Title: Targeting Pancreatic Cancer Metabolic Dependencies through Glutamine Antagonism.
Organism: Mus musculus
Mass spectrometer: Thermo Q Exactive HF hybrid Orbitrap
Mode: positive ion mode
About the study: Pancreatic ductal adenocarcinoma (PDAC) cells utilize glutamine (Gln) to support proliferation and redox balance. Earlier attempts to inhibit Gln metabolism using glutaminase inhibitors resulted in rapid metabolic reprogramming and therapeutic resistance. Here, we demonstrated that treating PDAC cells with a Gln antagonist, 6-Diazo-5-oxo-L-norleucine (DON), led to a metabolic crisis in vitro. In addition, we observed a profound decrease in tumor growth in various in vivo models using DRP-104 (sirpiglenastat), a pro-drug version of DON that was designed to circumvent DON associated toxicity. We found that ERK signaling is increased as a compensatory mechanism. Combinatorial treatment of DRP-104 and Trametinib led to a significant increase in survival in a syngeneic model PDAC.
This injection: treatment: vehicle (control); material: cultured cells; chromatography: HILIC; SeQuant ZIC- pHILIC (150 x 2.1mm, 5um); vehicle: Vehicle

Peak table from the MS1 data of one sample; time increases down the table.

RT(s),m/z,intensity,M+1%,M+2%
408,114.0551,2.4e5,-,-
408,115.0867,2.1e5,-,-
408,152.1075,1.9e5,-,-
408,236.0724,1.8e5,-,-
408,121.8857,1.7e5,-,-
408,78.0209,1.3e5,-,-
408,137.0739,1.3e5,-,-
408,212.1487,1.1e5,-,-
408,77.0389,4.3e4,-,-
408,840.6437,4.1e4,-,-
408,835.6635,3.6e4,-,-
410,131.0489,2.2e5,-,-
410,144.0806,2.2e5,-,-
410,212.0396,2.1e5,-,-
410,158.0898,1.7e5,-,-
410,78.0096,1.5e5,-,-
410,78.0333,1.1e5,-,-
410,107.0493,1.0e5,-,-
410,98.0779,1.0e5,-,-
410,142.0861,8.3e4,-,-
410,199.1161,6.7e4,-,-
410,121.9180,6.6e4,-,-
410,212.7676,5.8e4,-,-
410,212.8282,5.5e4,-,-
410,243.2064,4.7e4,-,-
410,217.1398,4.5e4,-,-
410,212.0635,4.5e4,-,-
410,289.6399,4.4e4,-,-
410,187.1266,4.3e4,-,-
410,113.1074,3.6e4,-,-
410,119.0731,3.5e4,-,-
410,102.0466,3.4e4,-,-
411,140.0791,1.6e5,-,-
411,78.0214,1.4e5,-,-
411,136.9871,1.3e5,-,-
411,114.0727,1.1e5,-,-
411,144.0653,9.1e4,-,-
411,78.0444,8.5e4,-,-
411,816.6425,7.2e4,-,-
411,167.0833,6.5e4,-,-
411,121.0778,6.3e4,-,-
411,754.5335,6.1e4,45,-
411,211.9838,6.0e4,-,-
411,121.9230,5.8e4,-,-
411,78.0261,5.3e4,-,-
411,121.9010,5.1e4,-,-
411,705.5882,5.1e4,-,-
411,100.1124,4.3e4,-,-
411,220.0769,4.2e4,-,-
411,77.9871,4.2e4,-,-
411,121.8806,4.0e4,-,-
411,761.6158,3.5e4,-,-
412,121.9293,2.2e5,-,-
412,78.0317,1.9e5,-,-
412,78.0097,1.9e5,-,-
412,78.0204,1.5e5,-,-
412,487.6317,1.5e5,-,-
412,83.0608,1.1e5,-,-
412,78.0432,9.3e4,-,-
412,121.8631,8.0e4,-,-
412,516.3125,7.9e4,-,-
412,129.1311,7.8e4,-,-
412,110.0779,7.7e4,-,-
412,77.9971,7.5e4,-,-
412,174.1066,5.7e4,-,-
412,136.9827,5.4e4,-,-
412,487.4581,5.1e4,-,-
412,78.0069,4.9e4,-,-
412,141.1385,4.8e4,-,-
412,315.2998,3.9e4,-,-
412,93.7589,3.8e4,-,-
412,487.8154,3.6e4,-,-
414,137.1039,2.0e5,-,-
414,121.8843,2.0e5,-,-
414,137.5364,1.3e5,-,-
414,137.0287,1.2e5,-,-
414,78.0310,1.1e5,-,-
414,137.0627,9.4e4,-,-
414,121.9280,9.0e4,-,-
414,121.9516,7.7e4,-,-
414,176.0718,7.1e4,-,-
414,78.0247,5.8e4,-,-
414,121.9026,5.1e4,-,-
414,121.8793,5.1e4,-,-
414,121.9396,3.4e4,-,-
415,121.9300,2.0e5,-,-
415,78.0325,2.0e5,-,-
415,162.0759,8.5e4,-,-
415,160.0247,8.2e4,-,-
415,78.0438,8.0e4,-,-
415,77.9979,7.1e4,-,-
415,311.1474,6.9e4,-,-
415,210.0499,5.5e4,-,-
415,121.8919,5.1e4,-,-
415,241.9917,4.9e4,-,-
415,129.0658,4.2e4,-,-
415,216.7265,4.1e4,-,-
415,228.2068,3.7e4,-,-
416,121.9084,1.9e5,-,-
416,121.8864,1.8e5,-,-
416,78.0099,1.7e5,-,-
416,487.6391,1.4e5,-,-
416,239.9936,1.0e5,-,-
416,136.6681,1.0e5,35,-
416,137.4247,9.3e4,-,-
416,121.9530,7.1e4,-,-
416,138.0295,6.8e4,-,-
416,330.0590,5.9e4,-,-
416,78.0372,5.7e4,-,-
416,120.0192,4.4e4,-,-
416,136.0377,4.4e4,-,-
416,211.3679,3.8e4,-,-
418,78.0332,2.0e5,-,-
418,94.0403,1.4e5,-,-
418,78.0355,7.0e4,-,-
418,121.9192,7.0e4,-,-
418,78.0131,6.5e4,-,-
418,78.0272,6.4e4,-,-
418,113.0711,5.7e4,-,-
418,487.4641,4.9e4,-,-
418,77.9880,4.6e4,-,-
418,121.8943,4.5e4,-,-
419,121.8885,2.4e5,-,-
419,78.0122,2.0e5,-,-
419,78.0343,1.8e5,-,-
419,178.0722,1.8e5,-,-
419,121.9124,1.7e5,-,-
419,181.0095,1.6e5,-,-
419,78.0235,1.5e5,-,-
419,78.0462,1.1e5,-,-
419,401.2488,5.3e4,-,-
419,780.5488,5.0e4,50,-
419,121.8424,3.6e4,-,-
419,158.0811,3.5e4,-,-
420,136.6665,2.4e5,15,-
420,121.9097,2.4e5,-,-
420,137.4263,2.0e5,-,-
420,136.6977,1.9e5,-,-
420,370.1144,1.8e5,-,-
420,137.3949,1.7e5,-,-
420,136.5572,1.4e5,-,-
420,78.0225,1.0e5,-,-
420,83.0609,7.4e4,-,-
420,656.2505,5.7e4,-,-
420,121.9380,5.5e4,-,-
420,67.0295,4.7e4,-,-
420,78.0149,4.5e4,-,-
420,136.7813,3.8e4,-,-
422,137.1039,2.2e5,-,-
422,78.0108,1.8e5,-,-
422,103.9557,1.1e5,-,-
422,200.0541,1.1e5,-,-
422,487.6467,1.0e5,-,-
422,88.0761,9.7e4,-,-
422,121.9339,9.0e4,-,-
422,78.0450,8.3e4,-,-
422,121.8658,7.3e4,-,-
422,78.0351,5.3e4,-,-
423,121.9080,2.3e5,-,-
423,78.0324,1.5e5,-,-
423,145.9855,1.4e5,-,-
423,78.0210,1.4e5,-,-
423,236.0725,1.1e5,-,-
423,121.9137,6.1e4,-,-
423,143.0815,5.7e4,-,-
423,227.1387,3.8e4,-,-
424,121.9314,2.1e5,-,-
424,78.0102,1.7e5,-,-
424,300.2889,8.1e4,-,-
424,77.9985,8.1e4,-,-
424,688.1548,4.3e4,-,-
424,246.1444,4.2e4,-,-
424,176.9995,4.2e4,-,-
424,222.0787,3.9e4,-,-
424,121.8906,3.5e4,-,-
425,137.1030,1.9e5,-,-
425,137.0628,1.8e5,-,-
425,78.0332,1.6e5,-,-
425,78.0213,1.5e5,-,-
425,136.0621,1.1e5,-,-
425,137.0190,1.0e5,-,-
425,240.1085,9.3e4,-,-
425,120.0657,5.3e4,-,-
425,151.0614,4.5e4,-,-
425,131.1179,4.1e4,-,-
425,487.8210,4.1e4,-,-
425,310.2582,4.0e4,-,-
427,193.0877,4.4e4,-,-
427,817.6465,3.7e4,-,-
427,138.0198,3.6e4,-,-
428,121.9325,1.4e5,-,-
428,86.0606,1.2e5,-,-
428,121.8644,5.9e4,-,-
428,214.1797,5.4e4,-,-
428,210.1139,4.9e4,-,-
428,228.0928,4.9e4,-,-
429,78.0210,9.3e4,-,-
429,121.0844,5.4e4,-,-
430,78.0332,1.3e5,-,-
430,121.9317,1.3e5,-,-
